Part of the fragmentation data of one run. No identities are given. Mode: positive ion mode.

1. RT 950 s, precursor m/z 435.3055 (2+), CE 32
data = [(86.096, 11), (125.000, 5), (184.073, 100), (256.001, 12), (264.269, 26), (265.273, 5), (321.121, 5), (425.802, 36), (426.302, 14), (426.803, 10)]

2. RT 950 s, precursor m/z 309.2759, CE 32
data = [(72.937, 29), (80.948, 22), (190.873, 48), (206.868, 36), (208.883, 100), (218.868, 19), (224.878, 19), (236.878, 19), (262.896, 34), (294.961, 40)]

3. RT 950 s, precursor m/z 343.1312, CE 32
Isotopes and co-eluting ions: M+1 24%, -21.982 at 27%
data = [(83.086, 3), (157.012, 3), (165.000, 3), (210.870, 3), (224.838, 3), (240.230, 11), (283.260, 9), (302.811, 3), (329.159, 3), (343.127, 100)]

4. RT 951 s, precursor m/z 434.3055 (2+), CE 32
data = [(72.937, 8), (86.097, 14), (184.074, 61), (255.009, 13), (256.004, 53), (264.268, 41), (424.804, 31), (425.300, 100), (425.802, 49), (434.306, 44)]

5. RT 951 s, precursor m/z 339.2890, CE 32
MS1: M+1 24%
data = [(55.055, 55), (67.054, 41), (69.070, 100), (81.070, 71), (83.086, 85), (95.086, 85), (97.101, 60), (109.101, 47), (121.101, 41), (135.117, 33)]

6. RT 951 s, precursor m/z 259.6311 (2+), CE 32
data = [(136.931, 37), (154.941, 24), (192.957, 19), (210.969, 27), (215.040, 71), (219.875, 19), (245.051, 92), (457.205, 43), (475.213, 100), (476.216, 22)]

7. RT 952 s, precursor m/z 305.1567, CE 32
data = [(67.935, 11), (201.865, 12), (202.873, 35), (203.880, 11), (218.868, 41), (219.875, 14), (220.884, 49), (234.899, 9), (290.963, 14), (305.159, 100)]

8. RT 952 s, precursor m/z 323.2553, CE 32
data = [(72.937, 28), (84.937, 20), (190.873, 45), (206.869, 33), (208.883, 100), (218.867, 28), (220.884, 23), (224.879, 17), (290.925, 17), (308.934, 69)]

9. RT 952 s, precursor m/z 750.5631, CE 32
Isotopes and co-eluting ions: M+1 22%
data = [(222.110, 6), (598.881, 7), (626.577, 8), (750.562, 100)]

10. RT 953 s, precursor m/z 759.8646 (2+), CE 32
data = [(405.874, 10), (435.919, 9), (439.915, 25), (453.930, 11), (596.897, 17), (597.901, 9), (598.891, 100), (599.892, 31), (757.865, 19), (920.836, 13)]

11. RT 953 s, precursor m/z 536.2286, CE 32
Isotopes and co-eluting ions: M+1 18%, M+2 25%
data = [(185.946, 6), (213.941, 25), (215.957, 46), (228.941, 21), (269.970, 9), (271.983, 100), (294.991, 6), (306.990, 7), (321.003, 9), (475.174, 41)]

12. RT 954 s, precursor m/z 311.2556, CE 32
data = [(80.948, 64), (95.086, 36), (109.102, 33), (112.935, 32), (135.045, 77), (161.097, 100), (218.866, 27), (225.044, 62), (306.269, 29)]

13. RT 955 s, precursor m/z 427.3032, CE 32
data = [(86.097, 30), (162.948, 34), (167.104, 39), (180.958, 45), (184.073, 38), (198.968, 34), (264.270, 37), (265.277, 31), (315.118, 100), (417.816, 61)]

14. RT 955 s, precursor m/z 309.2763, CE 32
data = [(72.937, 22), (80.948, 11), (190.874, 22), (191.882, 10), (206.869, 18), (208.883, 45), (236.880, 11), (262.894, 17), (294.959, 18), (309.277, 100)]

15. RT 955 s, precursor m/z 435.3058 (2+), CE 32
data = [(86.097, 14), (184.073, 100), (185.077, 4), (256.002, 9), (264.269, 25), (265.271, 6), (425.803, 34), (426.302, 15), (426.800, 14), (668.529, 4)]

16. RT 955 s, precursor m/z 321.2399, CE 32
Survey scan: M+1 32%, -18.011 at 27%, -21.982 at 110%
data = [(80.949, 34), (156.089, 24), (204.874, 69), (206.889, 61), (219.868, 28), (220.870, 42), (221.886, 31), (222.884, 100), (289.179, 52), (306.942, 100)]

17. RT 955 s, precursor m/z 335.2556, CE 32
data = [(80.947, 8), (85.101, 8), (91.054, 9), (95.085, 5), (149.023, 11), (200.879, 8), (216.875, 5), (303.141, 16), (303.222, 5), (335.258, 100)]

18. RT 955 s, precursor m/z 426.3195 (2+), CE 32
data = [(86.096, 31), (162.947, 40), (180.958, 58), (184.074, 47), (198.969, 29), (240.033, 30), (264.269, 89), (366.195, 18), (417.316, 100), (417.811, 51)]

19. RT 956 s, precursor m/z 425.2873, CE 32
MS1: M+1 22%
data = [(365.191, 2), (425.290, 100)]

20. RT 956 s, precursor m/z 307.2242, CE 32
data = [(80.947, 12), (202.873, 23), (204.872, 13), (218.868, 19), (219.871, 11), (220.884, 38), (221.880, 11), (222.882, 27), (278.850, 15), (307.221, 100)]

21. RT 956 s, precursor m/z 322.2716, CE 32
data = [(72.937, 8), (80.948, 5), (84.938, 5), (190.873, 11), (206.870, 7), (208.883, 25), (218.871, 6), (220.886, 5), (308.936, 23), (322.274, 100)]

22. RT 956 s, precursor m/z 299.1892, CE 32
data = [(56.965, 3), (267.164, 27), (285.174, 100), (299.191, 12)]

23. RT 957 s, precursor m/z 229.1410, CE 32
data = [(136.954, 99), (143.002, 58), (182.938, 88), (185.030, 60), (186.932, 50), (196.957, 66), (197.042, 54), (214.970, 94), (215.038, 100), (218.870, 76)]

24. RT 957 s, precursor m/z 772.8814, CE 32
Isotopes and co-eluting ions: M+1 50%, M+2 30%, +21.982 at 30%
data = [(59.021, 61), (291.796, 60), (439.916, 100)]

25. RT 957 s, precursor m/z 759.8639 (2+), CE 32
data = [(405.874, 10), (435.921, 11), (439.916, 27), (453.929, 10), (596.897, 17), (597.902, 9), (598.891, 100), (599.892, 32), (757.866, 20), (920.835, 11)]

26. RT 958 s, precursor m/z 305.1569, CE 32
data = [(67.935, 11), (201.866, 13), (202.873, 30), (203.880, 10), (218.868, 41), (219.875, 14), (220.884, 51), (234.899, 9), (290.963, 14), (305.159, 100)]

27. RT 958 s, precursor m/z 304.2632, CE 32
data = [(67.935, 16), (122.060, 35), (201.866, 19), (202.874, 54), (203.882, 17), (218.868, 54), (219.876, 19), (220.884, 73), (290.963, 21), (304.262, 100)]

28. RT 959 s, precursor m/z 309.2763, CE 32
data = [(72.937, 16), (190.873, 14), (206.867, 9), (208.883, 36), (218.867, 7), (224.879, 9), (236.879, 6), (262.892, 13), (294.957, 11), (309.276, 100)]

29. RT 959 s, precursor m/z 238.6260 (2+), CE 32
data = [(89.060, 26), (99.081, 31), (136.931, 38), (154.942, 32), (224.066, 42), (224.955, 33), (225.042, 58), (241.039, 27), (415.196, 36), (433.205, 100)]

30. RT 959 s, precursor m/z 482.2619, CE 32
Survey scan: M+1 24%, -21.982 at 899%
data = [(62.982, 6), (124.938, 20), (167.980, 61), (421.209, 100), (439.219, 4), (482.261, 76)]

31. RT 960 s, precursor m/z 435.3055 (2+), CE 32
data = [(86.096, 12), (125.001, 6), (184.074, 100), (185.078, 4), (256.002, 10), (264.269, 25), (265.272, 5), (425.802, 32), (426.304, 16), (426.798, 13)]

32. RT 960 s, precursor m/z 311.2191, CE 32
data = [(80.948, 100), (95.086, 60), (121.100, 64), (134.026, 59), (161.095, 69), (208.882, 66), (212.918, 64), (225.043, 69), (241.033, 57)]

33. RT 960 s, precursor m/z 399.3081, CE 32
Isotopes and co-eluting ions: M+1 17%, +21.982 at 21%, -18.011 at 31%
data = [(60.066, 1), (80.947, 3), (95.085, 2), (399.311, 100)]

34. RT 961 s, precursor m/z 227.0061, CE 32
data = [(84.961, 36), (90.978, 29), (134.959, 100), (152.971, 24), (180.962, 71), (182.963, 23), (185.031, 39), (195.098, 61), (209.118, 40), (215.040, 90)]

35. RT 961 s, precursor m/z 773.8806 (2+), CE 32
data = [(439.917, 45), (584.908, 19), (596.905, 26), (598.890, 100), (599.897, 30), (612.898, 19), (757.867, 40), (758.861, 14), (916.833, 34), (917.837, 14)]

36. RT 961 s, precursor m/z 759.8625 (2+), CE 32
data = [(184.074, 11), (405.873, 11), (435.921, 10), (439.916, 27), (453.929, 11), (598.891, 100), (599.893, 33), (600.888, 10), (757.870, 20), (920.836, 10)]

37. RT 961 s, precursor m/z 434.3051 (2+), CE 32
data = [(86.096, 10), (104.107, 5), (184.073, 49), (255.005, 10), (256.003, 38), (264.268, 27), (424.804, 27), (425.301, 100), (425.801, 37), (438.306, 5)]

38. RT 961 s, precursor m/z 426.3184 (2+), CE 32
data = [(86.097, 8), (162.946, 11), (180.959, 13), (184.072, 13), (198.970, 8), (240.034, 7), (264.267, 19), (417.315, 24), (417.818, 8), (426.324, 100)]

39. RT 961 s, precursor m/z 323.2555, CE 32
data = [(72.938, 31), (84.938, 25), (190.873, 49), (206.868, 24), (208.884, 100), (218.865, 28), (224.879, 18), (248.879, 17), (290.925, 19), (308.934, 85)]

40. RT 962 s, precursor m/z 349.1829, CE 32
data = [(80.948, 3), (82.944, 2), (139.015, 3), (216.872, 2), (218.890, 4), (272.982, 9), (302.779, 2), (302.946, 3), (320.956, 5), (349.182, 100)]

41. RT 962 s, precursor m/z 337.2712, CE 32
data = [(99.063, 42), (201.869, 22), (202.873, 74), (203.881, 22), (208.885, 15), (218.867, 100), (219.875, 24), (220.884, 88), (290.964, 67), (308.978, 60)]

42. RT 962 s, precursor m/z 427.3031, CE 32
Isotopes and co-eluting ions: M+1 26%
data = [(188.944, 3), (189.017, 1), (301.140, 1), (315.122, 1), (427.305, 100)]

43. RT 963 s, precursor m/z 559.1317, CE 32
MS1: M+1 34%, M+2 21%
data = [(80.948, 3), (82.946, 1), (338.886, 1), (384.718, 1), (559.130, 100)]

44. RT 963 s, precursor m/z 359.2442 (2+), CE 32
data = [(57.070, 56), (71.086, 49), (81.070, 25), (85.101, 35), (95.086, 47), (109.101, 26), (208.996, 38), (240.129, 78), (241.022, 100), (405.215, 51)]

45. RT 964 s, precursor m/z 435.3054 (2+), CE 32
data = [(136.954, 10), (152.985, 25), (168.981, 23), (184.073, 16), (195.978, 18), (196.976, 100), (211.079, 10), (235.029, 11), (313.273, 12), (389.201, 41)]

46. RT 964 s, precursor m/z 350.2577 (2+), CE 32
data = [(112.028, 100), (131.001, 17), (223.049, 24), (231.143, 70), (231.645, 12), (295.194, 12), (304.942, 10), (313.205, 12), (350.260, 65), (387.240, 10)]

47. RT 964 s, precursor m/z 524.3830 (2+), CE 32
data = [(95.086, 25), (184.073, 25), (239.238, 24), (240.130, 70), (241.022, 59), (359.245, 100), (359.746, 42), (403.216, 21), (405.216, 29), (479.251, 20)]

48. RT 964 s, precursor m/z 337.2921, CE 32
data = [(63.042, 16), (81.053, 18), (99.063, 100), (202.873, 57), (218.870, 42), (220.887, 15), (242.903, 17), (263.260, 25), (272.952, 35), (290.964, 26)]

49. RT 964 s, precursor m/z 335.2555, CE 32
data = [(80.948, 1), (91.053, 1), (125.034, 1), (200.880, 1), (216.872, 1), (240.906, 1), (284.692, 1), (303.139, 1), (303.231, 1), (335.256, 100)]

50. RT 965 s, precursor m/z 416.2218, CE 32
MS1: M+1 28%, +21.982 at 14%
data = [(55.934, 20), (72.937, 20), (90.948, 17), (128.963, 11), (295.194, 12), (296.197, 48), (313.204, 25), (314.209, 100), (332.219, 14), (370.237, 20)]

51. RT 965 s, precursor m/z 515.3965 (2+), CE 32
data = [(80.948, 16), (112.028, 67), (223.051, 16), (231.143, 46), (231.645, 11), (295.194, 12), (313.201, 12), (350.256, 100), (350.760, 28), (387.240, 11)]

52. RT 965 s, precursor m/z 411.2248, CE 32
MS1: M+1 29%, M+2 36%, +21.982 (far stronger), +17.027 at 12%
data = [(80.948, 100), (211.843, 5)]

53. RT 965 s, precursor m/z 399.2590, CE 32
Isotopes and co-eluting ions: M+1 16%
data = [(80.948, 3), (133.035, 9), (161.030, 100), (161.060, 3)]

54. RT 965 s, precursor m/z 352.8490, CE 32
data = [(237.337, 100)]

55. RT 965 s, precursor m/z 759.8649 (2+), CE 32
data = [(184.074, 9), (405.873, 12), (435.920, 10), (439.915, 32), (453.929, 11), (596.894, 16), (598.891, 100), (599.891, 31), (757.869, 20), (920.836, 12)]

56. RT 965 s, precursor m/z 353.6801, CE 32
data = [(78.909, 94), (115.000, 100), (127.980, 88)]

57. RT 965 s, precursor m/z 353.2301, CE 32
data = [(56.382, 86), (216.506, 83), (302.782, 100)]

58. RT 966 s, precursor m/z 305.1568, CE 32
data = [(67.935, 10), (201.866, 12), (202.873, 31), (203.880, 11), (218.868, 37), (219.875, 12), (220.884, 46), (234.901, 8), (290.962, 14), (305.159, 100)]

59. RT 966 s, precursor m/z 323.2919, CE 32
data = [(72.938, 23), (84.938, 20), (190.873, 44), (191.879, 13), (206.867, 26), (208.883, 100), (218.865, 21), (220.884, 18), (224.878, 17), (308.935, 69)]

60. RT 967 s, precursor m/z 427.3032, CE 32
data = [(57.070, 5), (86.097, 6), (162.947, 10), (180.958, 10), (184.074, 12), (198.969, 5), (264.271, 13), (265.272, 5), (324.326, 100), (417.813, 14)]

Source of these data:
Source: Homo sapiens
Instrument: Thermo Q Exactive HF-X Orbitrap
Run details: birth outcome: Not-live birth; clinical group: normal semen quality; material: seminal plasma; chromatography: Reversed phase; Acquity UPLC HSS T3 C18 (100 x 2.1mm, 1.8um); seminal quality: NSQ
Dataset: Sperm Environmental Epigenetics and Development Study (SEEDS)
